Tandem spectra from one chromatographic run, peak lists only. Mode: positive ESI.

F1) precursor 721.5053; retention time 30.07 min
(291.2623, 12) (343.0203, 10) (454.4054, 13) (455.4411, 18) (501.3782, 8) (549.3966, 9) (595.4119, 67) (603.3867, 9) (605.2504, 10) (621.4019, 12) (635.7698, 17) (636.5632, 13) (643.4651, 9) (661.5557, 58) (663.2364, 58) (677.5216, 8) (685.4086, 11) (686.7868, 10) (689.7585, 9) (702.6565, 85) (703.6439, 100) (704.5688, 41)

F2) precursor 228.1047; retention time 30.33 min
(57.0368, 2) (115.0707, 6) (142.0835, 6) (168.1501, 20) (169.1116, 12) (170.0248, 100) (172.0317, 3) (182.9447, 3) (184.2191, 7) (186.0640, 24) (187.0566, 87) (187.9034, 5) (205.0796, 8) (209.2097, 6) (210.1624, 23) (211.0796, 54) (213.0065, 10)

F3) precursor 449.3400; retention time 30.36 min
(145.0685, 28) (149.0235, 100) (150.0265, 65) (198.0605, 33) (205.1837, 31) (230.9402, 33) (232.9835, 52) (288.0437, 47) (289.0453, 96) (292.7611, 28) (307.0589, 50)

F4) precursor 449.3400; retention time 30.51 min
(149.0239, 82) (150.0273, 65) (151.0284, 32) (205.0867, 24) (226.8346, 23) (232.9845, 42) (289.0466, 100) (293.0042, 31) (294.9851, 26) (307.1433, 26) (318.9853, 57)

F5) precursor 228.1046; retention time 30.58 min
(73.0003, 2) (87.0620, 3) (140.1117, 4) (142.0687, 16) (167.1633, 7) (168.1634, 7) (169.0744, 3) (170.0197, 54) (182.2187, 12) (185.1620, 7) (186.0194, 28) (186.9987, 100) (188.0381, 4) (193.2440, 4) (210.2101, 37) (211.0901, 54) (213.1690, 10) (226.0201, 6)

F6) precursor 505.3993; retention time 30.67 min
(252.9225, 36) (332.2217, 10) (387.0032, 15) (388.8433, 35) (389.6770, 13) (393.0191, 8) (407.1669, 8) (419.9890, 11) (423.0148, 16) (433.1821, 11) (445.0546, 60) (445.9449, 18) (447.0692, 36) (448.0410, 10) (463.3240, 12) (467.3840, 16) (469.3035, 13) (470.0511, 8) (487.3437, 100) (488.3501, 22) (496.7828, 68) (497.4902, 11)

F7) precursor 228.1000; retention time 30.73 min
(108.9786, 3) (123.0918, 2) (129.1603, 2) (140.0905, 8) (142.1109, 5) (142.8682, 5) (168.0104, 33) (170.0268, 84) (182.1680, 14) (184.0519, 4) (185.9378, 47) (187.1067, 100) (188.1297, 13) (191.2246, 2) (193.1922, 10) (205.0287, 12) (209.2024, 8) (210.2140, 35) (211.0933, 43) (212.8604, 7)

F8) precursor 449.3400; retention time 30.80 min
(85.0947, 34) (141.1877, 100) (142.1498, 65) (143.1117, 38) (167.2112, 7) (288.0795, 8) (289.1935, 38) (290.2196, 74) (291.2466, 96) (293.1579, 11) (307.2363, 16) (309.2734, 37) (333.0324, 14) (334.0056, 9) (337.1045, 10) (373.0865, 8) (389.0461, 22) (389.9443, 10) (391.2102, 42) (393.1300, 24) (431.4364, 43) (433.1705, 7)

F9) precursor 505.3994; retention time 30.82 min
(252.9830, 17) (337.2869, 8) (365.0096, 15) (385.1641, 8) (387.0664, 13) (389.0805, 8) (399.1687, 7) (420.2727, 10) (423.0510, 12) (424.0269, 8) (429.1840, 8) (431.3736, 9) (445.1612, 35) (446.0453, 16) (447.0853, 46) (447.9712, 9) (459.9644, 9) (469.3667, 9) (487.4053, 81) (488.4757, 16) (497.0406, 38) (505.4006, 100)

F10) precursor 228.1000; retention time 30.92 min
(96.1216, 3) (140.9309, 3) (142.1374, 9) (169.1634, 13) (170.0533, 73) (171.1309, 3) (175.1758, 3) (185.8175, 23) (187.0588, 100) (193.2003, 7) (204.0227, 3) (204.9606, 7) (210.2164, 24) (211.0829, 45) (213.2505, 3)

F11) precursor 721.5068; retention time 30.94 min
(154.1497, 35) (212.0636, 28) (215.7947, 29) (221.7983, 29) (228.1742, 29) (243.0669, 27) (286.7419, 28) (308.2937, 41) (320.7984, 25) (343.0571, 71) (410.7178, 30) (469.1971, 100) (513.2684, 38) (572.7239, 31) (595.3387, 91)

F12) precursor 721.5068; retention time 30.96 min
(283.3000, 8) (454.3739, 15) (573.4384, 10) (579.6107, 7) (595.3066, 70) (603.3442, 14) (605.1412, 11) (606.1382, 9) (633.4530, 9) (635.9168, 11) (636.7027, 12) (660.9765, 22) (661.6477, 54) (662.6672, 10) (663.5239, 37) (684.5995, 11) (685.6408, 21) (686.7418, 8) (694.6844, 8) (702.8822, 83) (703.7690, 100) (704.5954, 23)

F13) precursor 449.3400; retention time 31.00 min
(90.1007, 26) (149.0238, 67) (150.0268, 69) (151.0325, 22) (158.1271, 21) (172.0190, 21) (175.8295, 21) (180.0450, 23) (207.7883, 23) (207.9702, 24) (232.9854, 42) (233.9975, 22) (249.9953, 32) (278.1613, 24) (289.0462, 100) (307.0576, 34) (327.3248, 25) (337.2329, 40) (380.2326, 23) (396.8972, 23) (423.9190, 24)

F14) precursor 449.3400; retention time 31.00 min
(99.0729, 29) (141.1474, 84) (142.1799, 91) (143.1426, 43) (150.0006, 13) (289.1680, 34) (290.1620, 100) (291.1073, 91) (292.9595, 12) (308.1240, 23) (309.1355, 27) (332.9944, 12) (337.3221, 14) (338.1310, 11) (365.1433, 20) (389.1289, 38) (391.1393, 28) (393.1155, 20) (413.0938, 13) (431.3487, 85) (432.3222, 14) (433.2162, 17)

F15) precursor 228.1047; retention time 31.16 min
(125.1472, 3) (142.1454, 5) (165.1840, 5) (169.1880, 14) (169.9788, 50) (186.1131, 25) (187.0809, 100) (187.8784, 4) (191.2129, 2) (193.1609, 9) (204.0083, 4) (205.1420, 4) (210.2012, 14) (211.1276, 41) (212.8199, 6)

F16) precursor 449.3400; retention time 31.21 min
(113.0351, 23) (114.8390, 27) (149.0229, 64) (150.0266, 69) (166.1247, 30) (201.8324, 23) (213.8049, 24) (230.2087, 23) (232.9854, 45) (260.1737, 26) (288.0431, 50) (289.0454, 100) (307.0559, 42) (365.0163, 28) (428.4849, 27)

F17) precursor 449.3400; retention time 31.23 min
(85.1097, 36) (141.1287, 90) (142.1732, 65) (143.1447, 23) (150.1541, 9) (289.1946, 23) (290.1351, 74) (291.1016, 100) (292.9982, 22) (308.2423, 9) (309.2466, 26) (318.3497, 12) (319.2794, 14) (333.0384, 10) (381.1408, 9) (389.2076, 37) (389.9973, 10) (391.0383, 22) (393.2374, 23) (394.3815, 8) (405.4346, 14) (431.3632, 38)

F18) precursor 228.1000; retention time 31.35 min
(100.0826, 4) (142.1353, 2) (147.1158, 3) (169.1743, 12) (169.9915, 69) (182.2089, 12) (186.0449, 35) (187.0286, 100) (187.9980, 3) (192.1224, 5) (193.1922, 9) (198.1166, 2) (204.9927, 7) (209.1703, 9) (210.1662, 18) (211.0709, 51) (213.0740, 6)

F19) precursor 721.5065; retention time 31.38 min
(186.0482, 27) (235.7860, 26) (267.1407, 22) (308.2931, 36) (309.2982, 38) (410.4391, 26) (430.4297, 30) (436.1856, 28) (467.1357, 23) (469.1953, 100) (500.6864, 26) (514.9502, 30) (595.3358, 100) (620.9905, 26) (625.4665, 25) (715.9647, 26)

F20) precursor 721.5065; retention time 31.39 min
(443.3516, 12) (454.4634, 12) (469.1772, 11) (591.4153, 10) (595.2800, 77) (604.1399, 11) (605.1539, 9) (636.7802, 17) (647.5605, 8) (661.1957, 47) (662.4328, 22) (663.4306, 57) (665.3256, 12) (677.5818, 8) (685.4582, 17) (686.5963, 9) (688.7224, 10) (691.4300, 8) (693.0817, 11) (702.8154, 71) (703.7368, 100) (704.8796, 12)

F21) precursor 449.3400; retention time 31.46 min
(124.1128, 26) (149.0235, 77) (150.0263, 51) (166.1163, 20) (231.9827, 37) (232.9838, 46) (289.0467, 100) (307.0565, 46) (321.1484, 26) (329.3949, 25) (339.7864, 27) (354.2572, 23) (368.2491, 29) (384.1724, 26) (394.2495, 34) (433.3955, 23)

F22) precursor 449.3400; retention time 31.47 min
(99.0950, 14) (141.1277, 49) (142.1208, 49) (143.1546, 14) (148.9966, 7) (289.0456, 26) (290.2614, 46) (291.2414, 73) (293.0394, 9) (308.1367, 18) (309.2018, 15) (331.1076, 6) (365.1800, 7) (389.2203, 9) (391.1595, 18) (393.1925, 7) (406.3248, 7) (417.0988, 6) (431.3706, 28) (432.3284, 13) (433.1033, 7) (449.3424, 100)

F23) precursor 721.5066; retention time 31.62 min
(143.0177, 23) (205.8183, 20) (250.0069, 16) (250.0173, 16) (262.8159, 18) (290.8439, 22) (292.3026, 17) (308.2972, 44) (309.2991, 30) (353.3114, 18) (371.1649, 28) (467.1049, 21) (469.1980, 53) (546.5836, 20) (577.4039, 18) (595.3382, 100) (673.7966, 19) (717.2169, 17)

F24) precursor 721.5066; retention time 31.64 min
(442.3698, 6) (443.2765, 14) (467.2135, 5) (469.1759, 13) (545.3475, 5) (578.6558, 5) (583.0811, 6) (590.6483, 6) (591.2981, 11) (595.3986, 39) (605.4799, 8) (606.8289, 5) (636.5714, 12) (647.4402, 13) (660.7650, 16) (661.5423, 34) (662.9354, 18) (663.5887, 25) (686.3596, 6) (702.7147, 53) (703.7094, 100) (704.6689, 17)

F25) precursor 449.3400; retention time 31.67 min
(149.0230, 100) (150.0264, 65) (183.2150, 32) (183.8414, 27) (231.9840, 65) (232.9847, 40) (238.9156, 27) (249.9924, 39) (288.0451, 51) (289.0467, 96) (307.0583, 66) (311.0139, 31)

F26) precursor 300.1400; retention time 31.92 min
(182.2104, 31) (215.0102, 44) (239.2967, 21) (239.9814, 100) (244.9787, 25) (258.2217, 42) (264.2719, 47)

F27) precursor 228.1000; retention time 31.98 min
(83.0073, 2) (125.0283, 3) (128.0493, 10) (142.1268, 3) (145.9406, 2) (167.8570, 16) (169.0048, 4) (170.0712, 63) (182.1584, 25) (185.9393, 15) (187.0477, 100) (188.1245, 10) (192.2255, 7) (205.0609, 3) (211.1976, 50) (213.0031, 5)

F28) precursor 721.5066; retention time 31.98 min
(123.1174, 23) (230.1686, 20) (278.7793, 25) (307.9789, 24) (338.7771, 23) (343.0555, 34) (469.1955, 100) (586.6819, 23) (595.3359, 88) (703.5153, 25)

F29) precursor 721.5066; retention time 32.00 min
(395.0574, 6) (442.6897, 6) (454.4813, 7) (469.4327, 5) (559.6124, 5) (594.4972, 6) (595.4697, 37) (603.4547, 7) (606.1844, 6) (617.4160, 5) (633.5146, 5) (636.5353, 12) (639.1035, 6) (661.1677, 48) (661.8235, 9) (663.2816, 23) (664.0238, 15) (685.7479, 9) (694.6559, 7) (702.7463, 49) (703.7283, 100) (704.5156, 16)

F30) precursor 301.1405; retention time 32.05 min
(123.1010, 5) (128.8386, 21) (171.1853, 25) (186.0621, 4) (189.0354, 18) (212.2491, 7) (245.1873, 100) (265.0081, 12)

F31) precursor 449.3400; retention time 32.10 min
(96.1116, 19) (96.8945, 19) (120.0557, 21) (149.0231, 55) (150.0269, 63) (231.9811, 33) (232.9846, 41) (289.0456, 100) (307.0535, 48) (339.6555, 20) (409.4861, 19)

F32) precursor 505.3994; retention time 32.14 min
(253.1589, 14) (329.2999, 12) (384.9290, 11) (386.9198, 16) (389.1448, 18) (417.2213, 10) (420.0769, 12) (428.9792, 12) (433.8359, 11) (437.0817, 11) (445.3248, 56) (446.4311, 27) (447.2245, 45) (448.2075, 17) (449.3946, 12) (459.2552, 10) (461.3934, 16) (469.4253, 13) (486.6949, 18) (487.4891, 100) (488.4174, 28) (497.0229, 40)

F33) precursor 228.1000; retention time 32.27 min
(113.0655, 3) (121.0948, 2) (142.1818, 7) (143.0336, 2) (149.1366, 3) (168.1484, 19) (169.9743, 66) (183.0447, 2) (184.2078, 9) (186.2213, 29) (187.0935, 100) (188.1917, 2) (200.2516, 5) (204.9532, 4) (209.1080, 3) (210.2595, 16) (211.1724, 26) (213.0425, 12)

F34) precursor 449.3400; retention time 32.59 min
(148.8169, 25) (149.0235, 100) (150.0273, 54) (208.0045, 21) (231.9829, 28) (232.2438, 23) (232.9839, 37) (250.9940, 28) (266.7854, 23) (288.0415, 30) (289.0462, 80) (307.0571, 55) (331.2833, 22) (334.1709, 23) (336.1266, 25)

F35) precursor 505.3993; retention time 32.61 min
(175.1109, 10) (253.0132, 22) (283.1544, 14) (356.0394, 12) (389.1646, 41) (391.7563, 10) (393.2210, 14) (420.0411, 20) (422.9945, 17) (428.9575, 22) (431.3921, 11) (445.2350, 61) (446.0703, 34) (447.0616, 76) (448.1106, 13) (449.1324, 12) (461.0764, 12) (463.2452, 15) (486.5579, 16) (487.6530, 100) (488.3737, 28) (497.0129, 57)

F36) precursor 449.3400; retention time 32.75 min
(134.8988, 26) (149.0230, 83) (150.0266, 80) (184.0486, 22) (232.9834, 48) (248.9654, 31) (250.9950, 33) (268.7751, 31) (273.2381, 26) (288.0457, 32) (289.0468, 100) (297.9832, 28) (307.0581, 48) (318.9802, 35) (428.3131, 27) (447.3641, 28)

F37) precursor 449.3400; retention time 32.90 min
(98.1193, 17) (135.9909, 19) (149.0235, 60) (150.0271, 51) (169.9143, 18) (232.9837, 36) (250.9947, 21) (289.0460, 100) (293.0071, 21) (293.9432, 21) (300.7457, 18) (307.0541, 28) (314.0079, 21) (318.9819, 28) (323.9519, 17) (336.3674, 22) (345.8618, 15)

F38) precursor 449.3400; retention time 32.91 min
(85.0984, 29) (100.1076, 15) (141.1801, 45) (149.0490, 14) (289.2725, 27) (290.2279, 100) (291.1477, 71) (293.0723, 13) (307.1503, 14) (308.2870, 32) (309.1616, 33) (361.3296, 12) (367.1904, 8) (388.7714, 8) (389.6858, 18) (390.8582, 20) (392.0218, 7) (393.1153, 29) (405.2102, 8) (413.3048, 9) (431.3430, 33) (432.4264, 14)

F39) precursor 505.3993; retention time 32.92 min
(252.9727, 17) (329.2418, 12) (363.1076, 12) (365.6535, 9) (386.9258, 29) (389.1358, 16) (417.4470, 18) (420.0233, 9) (423.1552, 18) (428.9051, 18) (431.2902, 16) (436.8531, 11) (445.4111, 47) (447.2502, 26) (461.3633, 19) (463.4274, 13) (469.2125, 22) (470.2648, 11) (487.3678, 100) (488.3882, 48) (496.7319, 49) (505.3944, 89)

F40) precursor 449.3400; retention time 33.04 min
(130.9687, 27) (149.0238, 78) (150.0273, 52) (232.9834, 47) (234.2375, 22) (234.2462, 22) (249.9939, 36) (250.9959, 30) (289.0471, 100) (307.0568, 70) (318.9843, 36) (343.8840, 26)

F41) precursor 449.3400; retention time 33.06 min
(131.0231, 10) (142.1391, 78) (149.0688, 15) (289.0546, 82) (290.1311, 100) (291.1521, 88) (291.8612, 16) (292.9576, 15) (307.9067, 40) (309.2684, 39) (337.1987, 11) (341.2371, 14) (347.2591, 11) (367.0679, 24) (368.0399, 13) (389.0939, 22) (389.9933, 22) (391.1991, 43) (393.0620, 27) (405.3224, 15) (431.2997, 75) (432.3098, 18)

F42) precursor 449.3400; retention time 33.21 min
(125.1215, 21) (142.1118, 28) (149.0229, 88) (150.0263, 57) (231.9832, 42) (232.9846, 45) (250.9936, 32) (288.0446, 29) (289.0472, 100) (295.1317, 27) (307.0570, 52) (318.9825, 32) (385.4399, 26)

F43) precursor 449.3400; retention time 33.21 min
(85.0697, 24) (99.1377, 16) (141.1778, 55) (143.1306, 7) (289.1610, 24) (290.2666, 68) (291.2491, 41) (293.0883, 7) (308.1651, 8) (309.2242, 13) (333.0625, 8) (336.3597, 6) (349.0974, 6) (367.0516, 6) (389.1714, 14) (391.2829, 18) (392.9944, 18) (404.9651, 5) (413.4206, 6) (431.3505, 35) (432.4466, 12) (449.3389, 100)

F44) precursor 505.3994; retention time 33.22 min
(135.1736, 6) (253.0646, 9) (257.2794, 7) (365.1441, 7) (385.8929, 15) (386.8947, 14) (389.1261, 17) (417.2919, 11) (423.3504, 15) (429.0568, 8) (431.4243, 16) (445.3731, 38) (446.0815, 13) (447.2338, 32) (459.4882, 5) (460.4720, 6) (463.2345, 6) (469.0638, 10) (487.3453, 100) (488.2490, 44) (493.3644, 8) (496.8025, 33)

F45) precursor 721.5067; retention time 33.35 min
(91.9947, 29) (166.9248, 31) (217.8356, 33) (353.2281, 33) (403.9944, 28) (417.3779, 32) (427.7695, 41) (469.1946, 72) (595.3322, 100) (648.0999, 30) (675.2806, 31)

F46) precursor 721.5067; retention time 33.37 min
(309.0670, 12) (454.3588, 14) (469.3412, 6) (563.4725, 8) (590.9809, 7) (595.3774, 58) (601.5708, 6) (605.1124, 12) (623.9354, 7) (633.6899, 10) (635.8785, 7) (636.5527, 10) (647.2974, 10) (661.5652, 44) (662.7325, 6) (663.5909, 31) (665.4730, 6) (683.3367, 6) (685.5941, 7) (702.7299, 45) (703.7202, 100) (704.5513, 17)

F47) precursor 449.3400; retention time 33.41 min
(91.1151, 23) (96.0895, 23) (130.0585, 25) (149.0230, 95) (150.0265, 75) (166.1904, 25) (201.0434, 29) (232.9821, 50) (288.0421, 44) (289.0458, 100) (306.0543, 39) (307.0582, 66) (366.3750, 39)

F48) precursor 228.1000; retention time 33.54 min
(140.0871, 5) (142.1382, 5) (155.0769, 3) (166.1277, 5) (168.1070, 17) (169.9918, 56) (175.0979, 4) (186.0142, 24) (186.9201, 100) (188.0239, 14) (193.0782, 2) (209.1472, 6) (210.1067, 20) (211.0754, 36) (213.1190, 6)

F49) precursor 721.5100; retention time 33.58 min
(174.0697, 17) (188.9943, 20) (308.2927, 26) (324.2417, 16) (373.9380, 19) (469.1981, 45) (509.9949, 19) (513.3191, 17) (520.0976, 21) (548.4723, 18) (595.3352, 100) (675.8817, 24)

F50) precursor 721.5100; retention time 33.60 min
(308.9707, 11) (443.1739, 19) (469.1591, 14) (575.4208, 15) (595.3389, 70) (603.2148, 15) (636.4413, 31) (638.9521, 15) (659.4525, 12) (660.5766, 25) (661.4491, 70) (662.6022, 23) (663.4326, 64) (677.4944, 14) (679.3604, 13) (685.0567, 16) (685.8214, 21) (689.5989, 12) (694.5493, 15) (702.7899, 94) (703.7044, 100) (704.6219, 29)

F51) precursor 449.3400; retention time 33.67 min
(117.1074, 21) (132.9591, 19) (149.0230, 75) (150.0262, 50) (187.0085, 23) (232.9851, 66) (289.0466, 100) (292.9991, 35) (301.9516, 25) (305.7973, 22) (307.0575, 53) (325.9786, 21) (374.2861, 20) (424.0173, 27)

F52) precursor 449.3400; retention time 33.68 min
(85.1085, 41) (86.0963, 14) (99.1343, 11) (100.1372, 13) (149.0260, 16) (289.0717, 51) (290.1622, 53) (291.2133, 100) (292.9106, 13) (308.2838, 36) (309.2743, 71) (366.9936, 10) (369.2141, 11) (389.1145, 34) (390.1646, 10) (390.9900, 21) (392.0838, 12) (392.9931, 25) (394.1299, 11) (413.3556, 10) (431.2101, 60) (432.1950, 24)

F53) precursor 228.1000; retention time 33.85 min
(139.0479, 3) (140.1138, 6) (159.0454, 3) (167.1913, 6) (168.1244, 14) (170.0750, 65) (182.2151, 11) (185.2287, 6) (186.0156, 24) (186.9458, 100) (188.0390, 7) (192.9460, 6) (201.0533, 2) (205.0216, 5) (210.2644, 18) (211.0610, 40) (213.0268, 7)

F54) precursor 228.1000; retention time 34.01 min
(65.9534, 2) (167.1507, 2) (168.1730, 8) (169.0831, 3) (170.0436, 51) (175.1608, 4) (183.1991, 2) (185.9903, 21) (187.0030, 100) (187.9267, 11) (193.1772, 4) (210.1919, 5) (211.0137, 45) (213.1412, 3)

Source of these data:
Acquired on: LTQ Velos ETD
Run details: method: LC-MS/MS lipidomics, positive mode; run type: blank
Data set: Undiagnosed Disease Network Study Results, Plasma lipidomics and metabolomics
